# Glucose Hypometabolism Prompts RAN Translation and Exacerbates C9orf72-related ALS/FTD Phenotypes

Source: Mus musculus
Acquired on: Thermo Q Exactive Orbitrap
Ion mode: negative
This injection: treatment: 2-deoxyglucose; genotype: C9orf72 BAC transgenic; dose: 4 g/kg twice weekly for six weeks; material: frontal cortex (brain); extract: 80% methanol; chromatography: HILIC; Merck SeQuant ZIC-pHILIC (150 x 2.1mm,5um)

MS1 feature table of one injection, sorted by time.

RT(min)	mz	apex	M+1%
9.17	358.924	3.2e4	-
9.17	335.029	2.6e4	-
9.19	124.987	1.7e5	-
9.19	300.953	1.5e5	-
9.19	124.988	1.0e5	-
9.19	454.911	6.7e4	-
9.19	124.984	4.3e4	-
9.19	108.996	2.8e4	-
9.21	124.956	6.2e4	-
9.21	335.065	5.9e4	-
9.21	300.011	5.8e4	-
9.21	201.088	3.3e4	-
9.21	199.097	3.0e4	-
9.23	365.075	1.2e5	16
9.23	215.023	8.0e4	-
9.23	112.922	3.6e4	-
9.23	180.030	2.9e4	-
9.25	145.062	8.2e4	-
9.25	170.046	5.4e4	-
9.25	449.097	4.0e4	-
9.27	383.114	1.5e5	19
9.27	224.804	7.3e4	-
9.27	276.931	2.9e4	-
9.27	119.001	2.6e4	-
9.29	300.921	2.4e5	-
9.29	363.094	8.0e4	-
9.29	217.083	6.5e4	-
9.29	304.770	5.3e4	-
9.29	315.734	3.9e4	-
9.29	341.072	2.9e4	-
9.29	313.736	2.9e4	-
9.29	141.011	2.6e4	-
9.32	173.057	2.4e5	7
9.32	217.836	1.9e5	-
9.32	99.006	1.8e5	-
9.32	316.739	1.1e5	-
9.32	116.929	6.9e4	-
9.32	135.031	5.3e4	-
9.32	378.848	5.0e4	-
9.32	257.140	4.3e4	-
9.32	306.769	4.2e4	-
9.32	268.032	3.8e4	-
9.32	317.948	3.7e4	-
9.32	246.981	3.7e4	-
9.32	260.772	2.9e4	-
9.34	300.870	1.5e5	-
9.34	188.905	1.4e5	-
9.34	313.931	6.8e4	-
9.34	305.023	4.4e4	-
9.34	96.987	3.7e4	-
9.34	130.957	2.9e4	-
9.34	216.099	2.8e4	-
9.34	340.924	2.7e4	-
9.36	286.912	9.1e4	-
9.36	328.964	4.3e4	-
9.36	262.769	3.3e4	-
9.36	366.990	3.0e4	-
9.38	243.124	2.4e5	13
9.38	232.925	1.4e5	-
9.38	205.083	1.1e5	-
9.38	154.947	1.0e5	-
9.38	267.072	8.3e4	-
9.38	272.883	6.4e4	-
9.38	233.978	4.2e4	-
9.38	292.946	4.1e4	-
9.38	249.007	3.9e4	-
9.38	290.088	3.5e4	-
9.38	254.961	3.3e4	-
9.38	259.119	2.6e4	-
9.40	208.935	3.3e5	-
9.40	173.957	1.6e5	-
9.40	210.932	1.3e5	-
9.40	390.981	9.8e4	-
9.40	174.955	9.5e4	-
9.40	264.088	5.8e4	-
9.40	422.131	4.9e4	-
9.40	195.906	4.5e4	-
9.40	336.899	4.2e4	-
9.40	125.044	4.1e4	-
9.40	209.934	3.5e4	-
9.40	352.105	3.1e4	-
9.40	224.023	3.0e4	-
9.40	250.987	2.9e4	-
9.40	258.921	2.6e4	-
9.42	364.985	8.8e4	-
9.42	442.962	6.8e4	-
9.42	288.909	4.0e4	-
9.42	310.902	3.8e4	-
9.42	234.976	3.7e4	-
9.44	194.906	2.6e5	-
9.44	214.833	1.2e5	-
9.44	381.031	9.5e4	-
9.44	234.999	8.2e4	-
9.44	384.050	5.4e4	-
9.44	226.801	5.2e4	-
9.44	440.947	2.5e4	-
9.46	404.938	1.3e5	-
9.46	205.867	3.8e4	-
9.46	382.996	3.5e4	-
9.46	119.031	2.7e4	-
9.48	393.080	2.5e5	12
9.48	327.012	2.4e5	-
9.48	170.997	2.0e5	-
9.48	275.054	1.2e5	-
9.48	323.098	1.1e5	-
9.48	401.057	9.9e4	-
9.48	253.093	7.3e4	-
9.48	372.971	6.8e4	-
9.48	344.039	6.6e4	-
9.48	327.960	5.1e4	-
9.48	277.051	4.7e4	-
9.48	431.104	4.6e4	-
9.48	259.130	4.2e4	-
9.48	338.004	3.8e4	-
9.48	139.007	3.4e4	-
9.48	389.985	2.6e4	-
9.50	215.033	2.2e5	-
9.50	333.059	1.4e5	-
9.50	137.987	1.3e5	-
9.50	398.120	8.5e4	-
9.50	217.030	6.5e4	-
9.50	410.099	6.4e4	-
9.50	223.798	4.0e4	-
9.50	279.099	3.2e4	-
9.50	178.051	3.0e4	-
9.50	189.077	2.9e4	-
9.50	236.953	2.8e4	-
9.53	228.088	2.0e5	13
9.53	164.039	2.0e5	-
9.53	212.835	1.1e5	-
9.53	241.094	1.0e5	-
9.53	302.073	9.1e4	-
9.53	176.056	6.8e4	-
9.53	421.028	5.6e4	-
9.53	216.830	5.5e4	-
9.53	253.009	5.2e4	-
9.53	339.112	4.8e4	-
9.53	203.869	3.8e4	-
9.53	109.029	3.7e4	-
9.53	367.099	3.5e4	-
9.53	291.027	3.2e4	-
9.53	221.800	3.0e4	-
9.53	243.028	2.8e4	-
9.55	175.072	2.7e5	-
9.55	242.052	1.2e5	-
9.55	221.067	1.1e5	-
9.55	356.066	7.9e4	-
9.55	320.062	6.0e4	-
9.55	329.031	5.8e4	-
9.55	344.102	4.6e4	-
9.55	469.168	4.3e4	-
9.55	168.030	3.7e4	-
9.55	353.073	3.7e4	-
9.55	241.217	3.5e4	-
9.55	172.098	3.0e4	-
9.55	100.012	2.7e4	-
9.55	282.121	2.7e4	-
9.55	174.041	2.6e4	-
9.55	105.955	2.6e4	-
9.57	130.051	3.1e5	-
9.57	217.108	1.6e5	-
9.57	324.057	1.3e5	-
9.57	784.150	6.2e4	34
9.57	454.168	6.1e4	-
9.57	159.103	4.3e4	-
9.57	338.055	4.2e4	-
9.57	119.039	4.2e4	-
9.57	427.127	3.4e4	-
9.59	302.101	2.9e5	-
9.59	232.094	9.1e4	-
9.59	775.337	7.4e4	-
9.59	540.216	7.3e4	-
9.59	431.142	7.2e4	-
9.59	671.287	4.2e4	-
9.59	338.120	4.0e4	-
9.59	419.179	2.8e4	-
9.61	292.073	2.8e5	-
9.61	304.027	1.3e5	-
9.61	370.146	1.2e5	-
9.61	573.219	1.1e5	-
9.61	436.023	9.9e4	-
9.61	644.268	9.4e4	28
9.61	88.037	9.4e4	-
9.61	162.041	7.4e4	-
9.61	413.132	7.2e4	-
9.61	306.047	6.7e4	-
9.61	208.083	6.6e4	-
9.61	171.006	6.5e4	-
9.61	346.127	6.3e4	-
9.61	318.096	6.2e4	-
9.61	213.008	5.1e4	-
9.61	158.127	4.5e4	-
9.61	215.092	3.7e4	-
9.61	195.045	3.4e4	-
9.61	203.104	3.4e4	-
9.61	79.031	2.9e4	-
9.61	185.045	2.6e4	-
9.63	343.051	3.4e5	10
9.63	163.061	1.2e5	-
9.63	169.098	9.9e4	-
